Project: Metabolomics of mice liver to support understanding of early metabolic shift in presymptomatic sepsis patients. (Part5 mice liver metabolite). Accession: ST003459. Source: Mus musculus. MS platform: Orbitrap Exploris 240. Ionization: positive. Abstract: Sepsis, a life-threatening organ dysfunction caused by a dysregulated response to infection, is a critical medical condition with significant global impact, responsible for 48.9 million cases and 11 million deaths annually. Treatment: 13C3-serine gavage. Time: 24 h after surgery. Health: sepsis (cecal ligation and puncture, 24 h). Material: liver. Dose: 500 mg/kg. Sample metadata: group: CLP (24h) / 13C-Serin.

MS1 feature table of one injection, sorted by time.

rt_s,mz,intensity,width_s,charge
448,798.418,6.7e5,5,-
448,799.142,6.2e5,3,-
449,890.160,6.7e5,3,-
450,203.086,7.5e5,18,-
452,293.196,4.0e5,3,-
454,212.164,1.1e6,3,-
454,158.027,9.6e5,3,-
456,159.065,8.8e5,5,-
457,203.128,1.2e6,3,-
457,225.110,5.6e5,4,-
457,238.179,4.4e5,5,-
457,185.117,3.5e5,7,-
457,167.107,2.6e5,3,-
458,505.317,7.8e5,3,-
458,527.330,7.0e5,3,-
459,381.254,1.1e6,3,-
460,205.143,1.2e6,3,-
460,683.211,1.1e6,3,-
460,819.651,6.7e5,3,-
460,205.122,6.1e5,3,-
460,257.222,1.3e6,3,-
460,144.138,6.5e5,3,-
460,315.134,6.1e5,3,-
460,155.107,5.4e5,16,-
460,241.141,5.2e5,3,-
460,186.149,4.7e5,3,-
460,169.122,2.9e5,5,-
461,163.075,8.0e5,3,-
461,384.296,6.8e5,4,-
461,367.269,4.5e5,3,-
461,245.175,2.8e5,3,-
464,378.212,1.2e6,3,-
464,495.224,1.2e6,3,-
464,299.062,1.2e6,3,-
465,199.181,3.7e5,5,-
465,167.107,2.5e5,7,-
465,107.049,1.3e6,3,-
465,243.195,1.3e6,3,-
465,242.211,8.2e5,3,-
465,227.212,8.0e5,3,-
465,95.085,6.0e5,5,-
465,822.343,4.2e5,7,-
465,246.222,3.4e5,4,-
466,109.101,1.2e6,4,-
466,151.148,2.9e5,3,-
467,241.178,5.5e5,3,-
467,255.158,4.1e5,8,-
467,195.138,3.2e5,14,-
467,123.081,2.7e5,4,-
469,346.222,7.5e5,3,-
469,90.977,3.7e5,76,-
469,698.263,2.5e5,58,-
469,225.043,7.3e5,3,-
469,237.079,5.6e5,2,-
470,237.157,7.0e5,3,-
470,240.196,5.6e5,3,-
470,215.164,4.2e5,6,-
470,201.149,3.5e5,3,-
470,183.138,3.0e5,12,-
471,265.104,7.9e5,3,-
471,170.154,7.7e5,3,-
471,308.170,6.0e5,3,-
471,317.243,6.7e5,3,-
471,81.070,5.0e5,4,-
471,304.894,4.4e5,76,-
471,237.147,4.0e5,5,-
471,102.091,3.7e5,7,-
471,442.337,3.4e5,4,-
471,137.132,3.2e5,3,-
473,254.994,5.7e5,3,-
473,350.987,5.1e5,3,-
473,98.984,5.0e5,3,-
473,176.989,4.5e5,3,-
473,534.254,9.9e5,3,-
473,348.990,6.7e5,3,-
474,244.206,3.8e5,3,-
474,207.174,1.7e5,7,-
475,163.977,9.1e5,3,-
475,266.139,4.7e5,3,-
475,197.154,2.9e5,24,-
476,202.180,7.6e5,3,-
476,242.212,4.4e5,3,-
477,620.291,8.9e5,3,-
477,269.174,2.2e5,17,-
477,396.274,3.1e5,3,-
477,369.384,2.5e5,18,-
478,163.075,1.8e5,3,-
478,217.143,1.8e5,7,-
479,81.070,1.3e6,3,-
479,139.148,1.2e6,3,-
479,97.101,5.8e5,3,-
479,177.127,5.6e5,3,-
479,309.204,5.0e5,5,-
479,179.107,4.1e5,3,-
479,187.148,3.6e5,3,-
479,135.080,3.3e5,3,-
479,277.179,3.2e5,5,-
479,205.159,2.6e5,4,-
479,249.185,6.2e5,6,-
479,427.317,4.1e5,3,-
479,226.951,1.9e5,53,-
479,123.080,1.8e5,7,-
480,213.149,2.8e5,11,-
480,301.141,1.5e5,3,-
481,225.196,1.3e6,3,-
481,209.154,1.3e6,3,-
481,228.269,7.3e5,4,-
481,285.206,2.6e5,3,-
481,307.188,2.6e5,3,-
481,376.298,5.7e5,20,-
481,267.195,3.2e5,5,-
481,181.122,3.0e5,5,-
481,297.242,3.0e5,4,-
481,278.888,1.5e5,6,-
481,281.247,1.4e5,7,-
482,198.185,4.4e5,3,-
482,299.062,3.6e5,7,-
482,340.348,2.7e5,17,-
482,213.185,2.1e5,14,-
482,500.379,1.9e5,3,-
482,267.925,1.6e5,50,-
483,359.316,4.8e5,12,-
483,341.305,2.8e5,9,-
483,288.290,9.1e5,7,-
483,258.206,3.4e5,3,-
483,384.274,3.1e5,5,-
484,381.298,9.8e5,12,-
484,227.201,7.3e5,3,-
484,223.169,2.6e5,23,-
484,210.185,2.3e5,3,-
484,217.106,1.7e5,12,-
484,183.174,1.5e5,6,-
484,366.285,1.3e5,5,-
484,371.315,1.2e5,11,-
485,119.086,4.8e5,3,-
485,437.194,4.6e5,3,-
485,446.254,4.5e5,3,-
485,173.154,3.7e5,4,-
485,184.170,3.7e5,3,-
485,319.175,3.4e5,3,-
485,115.112,1.9e5,3,-
485,215.164,1.3e5,4,-
485,616.177,8.6e5,3,1
485,219.138,7.5e5,5,-
485,254.211,4.2e5,3,-
485,620.363,4.2e5,3,-
485,271.188,3.4e5,4,-
485,117.091,1.4e5,12,-
485,116.107,1.4e5,45,-
486,272.222,3.5e5,3,-
486,382.301,2.2e5,10,-
486,230.248,8.1e5,3,-
486,214.253,5.0e5,3,-
487,225.128,2.4e5,3,-
487,283.188,2.3e5,3,-
487,217.122,2.1e5,5,-
487,251.047,1.8e5,74,-
487,243.195,1.7e5,10,-
488,129.055,7.9e5,3,-
488,189.112,7.1e5,3,-
488,253.180,4.3e5,7,-
488,143.070,3.8e5,3,-
488,111.044,3.1e5,3,-
488,331.217,2.9e5,3,-
488,377.301,1.9e5,14,-
488,196.170,1.8e5,82,-
488,115.075,1.4e5,7,-
488,83.060,1.3e5,40,-
488,97.065,1.3e5,3,-
488,185.153,1.2e5,8,-
488,249.146,8.8e5,3,-
488,706.329,4.3e5,3,-
488,177.127,4.1e5,5,-
488,135.117,3.6e5,3,-
488,153.127,3.0e5,3,-
488,253.141,2.7e5,5,-
488,200.237,2.6e5,3,-
488,149.132,2.3e5,3,-
488,244.191,1.8e5,4,-
488,153.091,1.4e5,5,-
488,207.174,1.2e5,3,-
489,221.117,1.2e6,3,-
489,278.209,1.2e6,3,-
489,290.269,1.0e6,3,-
489,277.180,9.3e5,3,-
489,310.235,6.6e5,3,-
489,135.080,4.5e5,3,-
489,294.206,3.0e5,3,-
489,219.174,2.9e5,6,-
489,149.096,2.8e5,3,-
489,149.060,2.7e5,3,-
489,239.200,1.9e5,8,-
489,272.258,1.4e5,4,-
489,115.038,1.2e5,5,-
490,301.141,1.2e5,41,-
490,387.193,3.0e5,3,-
490,182.009,2.0e5,3,-
491,245.100,2.0e5,45,-
491,186.149,1.2e5,6,-
492,311.128,6.2e5,3,-
